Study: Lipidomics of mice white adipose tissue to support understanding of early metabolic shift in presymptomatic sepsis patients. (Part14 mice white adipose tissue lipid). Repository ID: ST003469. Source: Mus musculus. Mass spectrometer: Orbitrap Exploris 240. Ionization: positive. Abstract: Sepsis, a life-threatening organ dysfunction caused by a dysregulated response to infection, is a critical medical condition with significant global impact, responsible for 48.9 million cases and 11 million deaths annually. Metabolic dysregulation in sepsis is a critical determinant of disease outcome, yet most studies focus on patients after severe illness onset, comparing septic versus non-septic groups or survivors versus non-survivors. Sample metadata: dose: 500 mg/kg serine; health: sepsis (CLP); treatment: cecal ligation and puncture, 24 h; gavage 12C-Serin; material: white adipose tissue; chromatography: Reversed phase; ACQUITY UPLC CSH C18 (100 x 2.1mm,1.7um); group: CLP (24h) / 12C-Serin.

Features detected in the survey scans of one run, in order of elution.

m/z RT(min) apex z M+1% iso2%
926.171 8.11 1.2e6 1 54 -
925.367 8.11 1.1e6 1 86 -
951.281 8.11 9.9e5 - - -
792.591 8.11 8.0e5 - - -
653.124 8.11 5.0e5 - - -
654.125 8.11 4.8e5 - - -
288.922 8.11 4.1e5 - - -
227.449 8.11 3.7e5 - - -
440.358 8.11 2.7e5 - - -
629.195 8.11 2.6e5 - - -
925.173 8.12 1.3e6 - - -
299.062 8.12 1.1e6 - - -
359.029 8.12 1.1e6 1 29 -
285.010 8.12 6.5e5 - - -
925.427 8.12 6.4e5 - - -
833.226 8.12 5.6e5 - - -
429.089 8.12 4.5e5 - - -
702.212 8.12 4.4e5 - - -
760.200 8.12 3.5e5 - - -
909.246 8.12 2.8e5 - - -
231.564 8.12 2.6e5 - - -
556.442 8.12 2.4e5 - - -
965.297 8.13 1.3e6 - - -
938.286 8.13 9.9e5 - - -
940.285 8.13 8.5e5 1 48 -
878.283 8.13 6.5e5 1 69 -
1025.338 8.13 5.4e5 1 67 -
835.223 8.13 3.9e5 - - -
350.892 8.13 2.9e5 - - -
526.431 8.13 2.9e5 - - -
906.314 8.13 2.9e5 - - -
892.292 8.13 2.8e5 - - -
997.308 8.13 2.6e5 - - -
892.541 8.15 2.6e5 - - -
282.905 8.16 2.8e5 - - -
388.254 8.16 2.6e5 - - -
239.149 8.16 2.2e5 - - -
766.538 8.18 2.2e6 1 47 15
809.588 8.18 3.7e5 - - -
586.453 8.20 6.5e5 - - -
563.467 8.21 2.6e5 1 51 -
608.525 8.22 5.3e5 1 44 -
745.153 8.22 2.2e5 1 66 -
866.246 8.22 1.7e5 - - -
585.449 8.23 1.6e6 - - -
622.541 8.23 3.5e5 1 47 -
894.278 8.24 1.5e6 1 83 76
601.423 8.24 1.2e6 1 40 16
775.595 8.24 1.2e6 1 43 -
857.185 8.24 1.0e6 - - -
873.160 8.24 1.0e6 1 69 74
817.192 8.24 9.3e5 1 78 59
858.185 8.24 9.2e5 1 84 44
837.566 8.24 3.0e5 1 52 -
840.122 8.24 1.7e5 - - -
512.416 8.25 2.1e5 - - -
867.245 8.25 2.1e5 - - -
692.559 8.25 1.9e5 1 49 -
791.568 8.26 2.3e5 - - -
818.604 8.27 2.1e5 - - -
810.600 8.28 7.0e5 1 55 24
1165.138 8.29 3.0e5 1 103 77
1164.137 8.29 2.3e5 - - -
730.539 8.29 2.1e5 - - -
738.504 8.31 3.5e5 1 43 -
1222.200 8.31 1.7e5 1 81 -
787.595 8.31 1.7e5 - - -
766.575 8.33 6.3e5 1 51 14
804.265 8.33 3.4e5 1 80 54
776.232 8.34 9.3e5 1 74 62
746.570 8.34 4.8e5 1 42 -
741.195 8.34 3.3e5 1 70 50
1104.170 8.34 1.8e5 1 86 105
819.279 8.34 1.7e5 - - -
770.510 8.38 1.9e5 1 46 -
910.218 8.40 4.3e5 1 82 80
700.235 8.42 7.7e5 1 65 34
311.258 8.48 2.3e5 1 34 -
632.525 8.48 2.2e5 - - -
639.499 8.48 1.7e5 1 67 -
712.588 8.49 3.5e5 - - -
673.437 8.50 3.9e5 1 50 -
335.258 8.50 2.5e5 1 37 -
620.524 8.50 2.5e5 1 42 -
686.563 8.50 2.2e5 - - -
581.497 8.50 2.0e5 - - -
633.525 8.50 1.7e5 - - -
684.556 8.51 2.0e6 - - -
589.483 8.51 1.7e6 1 41 13
662.572 8.51 1.2e6 1 48 -
698.573 8.51 1.0e6 1 53 16
1199.940 8.51 9.3e5 1 72 32
638.270 8.51 7.3e5 1 58 44
571.472 8.51 5.4e5 1 41 -
1249.953 8.51 2.2e5 1 104 -
677.454 8.53 2.2e6 1 51 19
337.274 8.53 3.8e5 1 23 -
713.591 8.53 1.9e5 - - -
852.248 8.53 1.8e5 - - -
796.585 8.54 4.2e5 1 52 28
